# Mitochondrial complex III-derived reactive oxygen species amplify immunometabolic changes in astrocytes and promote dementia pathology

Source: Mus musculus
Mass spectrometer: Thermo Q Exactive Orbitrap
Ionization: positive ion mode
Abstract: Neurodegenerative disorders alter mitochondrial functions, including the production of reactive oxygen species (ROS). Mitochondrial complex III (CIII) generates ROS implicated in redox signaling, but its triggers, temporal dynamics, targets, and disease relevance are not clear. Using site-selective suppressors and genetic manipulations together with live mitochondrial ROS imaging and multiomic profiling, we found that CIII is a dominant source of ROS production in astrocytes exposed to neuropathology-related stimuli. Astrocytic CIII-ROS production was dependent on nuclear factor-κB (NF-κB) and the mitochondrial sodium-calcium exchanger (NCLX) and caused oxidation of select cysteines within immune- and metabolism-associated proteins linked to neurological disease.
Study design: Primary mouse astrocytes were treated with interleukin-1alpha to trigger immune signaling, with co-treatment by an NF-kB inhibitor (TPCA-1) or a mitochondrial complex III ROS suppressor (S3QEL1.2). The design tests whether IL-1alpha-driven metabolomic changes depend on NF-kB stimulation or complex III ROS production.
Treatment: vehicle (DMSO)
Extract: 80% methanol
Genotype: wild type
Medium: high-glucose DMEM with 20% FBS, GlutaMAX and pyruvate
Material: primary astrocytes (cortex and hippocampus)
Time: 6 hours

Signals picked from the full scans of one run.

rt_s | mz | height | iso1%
103 | 227.195 | 5.6e4 | -
103 | 864.572 | 5.4e4 | -
103 | 888.570 | 5.4e4 | -
103 | 547.402 | 4.9e4 | -
103 | 886.557 | 3.9e4 | -
104 | 492.323 | 4.0e5 | 38
104 | 190.050 | 3.7e5 | -
104 | 564.428 | 2.7e5 | 37
104 | 654.331 | 1.7e5 | 38
104 | 279.158 | 1.7e5 | -
104 | 90.065 | 1.1e5 | -
104 | 518.368 | 1.1e5 | -
104 | 84.057 | 9.8e4 | -
104 | 592.459 | 7.2e4 | -
104 | 413.266 | 7.1e4 | -
104 | 746.482 | 6.5e4 | -
104 | 121.028 | 6.3e4 | -
104 | 387.289 | 5.7e4 | -
104 | 87.398 | 4.8e4 | -
105 | 436.341 | 2.6e5 | 35
105 | 764.557 | 8.1e4 | -
105 | 758.221 | 5.4e4 | -
107 | 830.567 | 4.2e5 | 50
107 | 856.583 | 2.9e5 | 54
107 | 742.536 | 1.9e5 | 44
107 | 818.603 | 1.6e5 | 51
107 | 449.336 | 1.4e5 | -
107 | 820.582 | 1.1e5 | 66
107 | 226.180 | 1.0e5 | -
107 | 570.457 | 8.9e4 | -
107 | 526.430 | 8.5e4 | -
107 | 86.726 | 7.4e4 | -
107 | 533.350 | 7.3e4 | -
107 | 818.566 | 7.1e4 | -
107 | 880.583 | 6.5e4 | 82
107 | 448.362 | 6.2e4 | -
107 | 81.617 | 5.8e4 | -
107 | 169.097 | 5.5e4 | -
107 | 92.732 | 4.8e4 | -
107 | 167.034 | 4.1e4 | -
108 | 790.536 | 4.9e5 | 59
108 | 764.521 | 4.5e5 | 54
108 | 89.841 | 3.7e5 | -
108 | 768.587 | 3.6e5 | 53
108 | 86.951 | 3.6e5 | -
108 | 858.598 | 3.4e5 | 44
108 | 744.552 | 3.3e5 | 41
108 | 772.583 | 2.8e5 | 68
108 | 748.525 | 2.6e5 | 60
108 | 776.554 | 2.2e5 | 47
108 | 84.619 | 2.2e5 | -
108 | 854.567 | 1.9e5 | 51
108 | 90.065 | 1.9e5 | -
108 | 89.953 | 1.8e5 | -
108 | 87.062 | 1.7e5 | -
108 | 790.572 | 1.7e5 | 55
108 | 822.598 | 1.6e5 | 53
108 | 718.572 | 1.5e5 | 69
108 | 89.840 | 1.5e5 | -
108 | 86.949 | 1.5e5 | -
108 | 860.612 | 1.5e5 | 49
108 | 820.618 | 1.4e5 | 63
108 | 482.404 | 1.3e5 | -
108 | 89.617 | 1.3e5 | -
108 | 716.556 | 1.3e5 | -
108 | 675.465 | 1.1e5 | -
108 | 882.599 | 1.1e5 | 58
108 | 115.123 | 1.0e5 | -
108 | 87.399 | 9.5e4 | -
108 | 824.613 | 9.5e4 | -
108 | 90.177 | 9.4e4 | -
108 | 762.505 | 7.6e4 | -
108 | 424.362 | 7.6e4 | -
108 | 89.729 | 7.2e4 | -
108 | 84.395 | 6.9e4 | -
108 | 399.250 | 6.9e4 | -
108 | 726.505 | 6.7e4 | -
108 | 89.951 | 6.6e4 | -
108 | 816.587 | 6.3e4 | -
108 | 802.535 | 6.0e4 | -
108 | 87.061 | 5.9e4 | -
108 | 614.483 | 5.7e4 | -
108 | 89.616 | 5.6e4 | -
108 | 840.619 | 5.2e4 | -
108 | 87.174 | 4.9e4 | -
108 | 87.510 | 4.6e4 | -
109 | 718.536 | 4.8e5 | 48
109 | 84.508 | 4.7e5 | -
109 | 724.526 | 4.4e5 | 43
109 | 792.551 | 4.2e5 | 60
109 | 796.582 | 4.1e5 | 57
109 | 752.556 | 3.3e5 | 49
109 | 728.521 | 3.2e5 | 49
109 | 774.542 | 3.2e5 | 54
109 | 774.598 | 2.9e5 | 44
109 | 81.393 | 2.9e5 | -
109 | 778.572 | 2.3e5 | 40
109 | 778.536 | 2.3e5 | 57
109 | 902.573 | 2.1e5 | 53
109 | 812.544 | 2.0e5 | 42
109 | 746.603 | 1.9e5 | 41
109 | 84.506 | 1.9e5 | -
109 | 84.284 | 1.5e5 | -
109 | 354.336 | 1.5e5 | -
109 | 81.505 | 1.2e5 | -
109 | 336.325 | 1.2e5 | -
109 | 840.572 | 1.2e5 | 66
109 | 81.392 | 1.1e5 | -
109 | 625.518 | 1.1e5 | -
109 | 740.556 | 9.3e4 | -
109 | 884.613 | 9.1e4 | 62
109 | 702.505 | 8.7e4 | -
109 | 81.617 | 8.6e4 | -
109 | 84.618 | 7.9e4 | -
109 | 81.169 | 6.2e4 | -
109 | 244.190 | 5.7e4 | -
109 | 84.283 | 5.4e4 | -
110 | 740.521 | 3.4e5 | 62
110 | 904.588 | 3.1e5 | 47
110 | 720.552 | 3.1e5 | 45
110 | 836.544 | 1.8e5 | 68
110 | 744.588 | 1.7e5 | 39
110 | 838.558 | 1.7e5 | 60
110 | 678.505 | 1.6e5 | -
110 | 627.534 | 1.1e5 | 51
110 | 412.389 | 9.6e4 | -
110 | 862.629 | 8.8e4 | -
110 | 370.331 | 8.6e4 | -
110 | 818.637 | 7.6e4 | -
110 | 394.352 | 7.1e4 | -
110 | 876.558 | 6.9e4 | -
110 | 486.306 | 6.7e4 | -
110 | 556.441 | 6.4e4 | -
110 | 866.635 | 6.4e4 | -
110 | 512.415 | 6.3e4 | -
110 | 468.389 | 6.2e4 | -
110 | 368.315 | 5.8e4 | -
110 | 717.589 | 4.7e4 | -
110 | 444.379 | 4.5e4 | -
111 | 701.558 | 4.9e5 | 49
111 | 731.604 | 3.1e5 | 46
111 | 415.211 | 2.4e5 | 33
111 | 473.264 | 2.3e5 | -
111 | 729.589 | 2.2e5 | 41
111 | 689.558 | 1.5e5 | 31
111 | 352.320 | 1.5e5 | -
111 | 184.073 | 1.2e5 | -
111 | 716.521 | 1.2e5 | 40
111 | 438.378 | 9.0e4 | -
111 | 387.192 | 8.5e4 | -
111 | 184.108 | 7.2e4 | -
111 | 213.098 | 7.1e4 | -
111 | 738.505 | 6.7e4 | -
111 | 692.520 | 6.6e4 | -
111 | 500.378 | 6.3e4 | -
111 | 694.536 | 6.3e4 | -
111 | 108.055 | 5.2e4 | -
111 | 185.291 | 5.0e4 | -
113 | 813.681 | 1.4e5 | 46
113 | 442.337 | 1.4e5 | -
113 | 460.268 | 1.2e5 | -
113 | 887.562 | 5.8e4 | -
113 | 78.173 | 5.5e4 | -
113 | 834.527 | 4.9e4 | -
114 | 432.237 | 2.3e5 | 30
114 | 486.345 | 1.1e5 | -
114 | 566.302 | 8.4e4 | -
114 | 149.071 | 6.3e4 | -
114 | 326.305 | 5.9e4 | -
115 | 397.258 | 4.9e5 | 24
115 | 140.082 | 3.9e5 | -
115 | 122.071 | 3.9e5 | -
115 | 267.122 | 3.4e5 | 15
115 | 137.082 | 2.8e5 | -
115 | 285.133 | 2.7e5 | -
115 | 136.087 | 2.2e5 | -
115 | 163.098 | 1.9e5 | -
115 | 151.098 | 1.9e5 | -
115 | 154.097 | 1.8e5 | -
115 | 217.119 | 1.7e5 | -
115 | 152.082 | 1.6e5 | -
115 | 193.108 | 1.4e5 | -
115 | 138.066 | 1.4e5 | -
115 | 149.082 | 1.4e5 | -
115 | 220.119 | 1.3e5 | -
115 | 199.180 | 1.3e5 | -
115 | 175.098 | 1.3e5 | -
115 | 219.098 | 1.3e5 | -
115 | 202.108 | 1.2e5 | -
115 | 139.098 | 1.2e5 | -
115 | 155.092 | 1.2e5 | -
115 | 165.077 | 1.2e5 | -
115 | 138.102 | 1.2e5 | -
115 | 209.103 | 1.1e5 | -
115 | 123.066 | 1.1e5 | -
115 | 167.092 | 1.1e5 | -
115 | 150.102 | 1.1e5 | -
115 | 164.093 | 1.1e5 | -
115 | 181.108 | 1.1e5 | -
115 | 190.108 | 1.0e5 | -
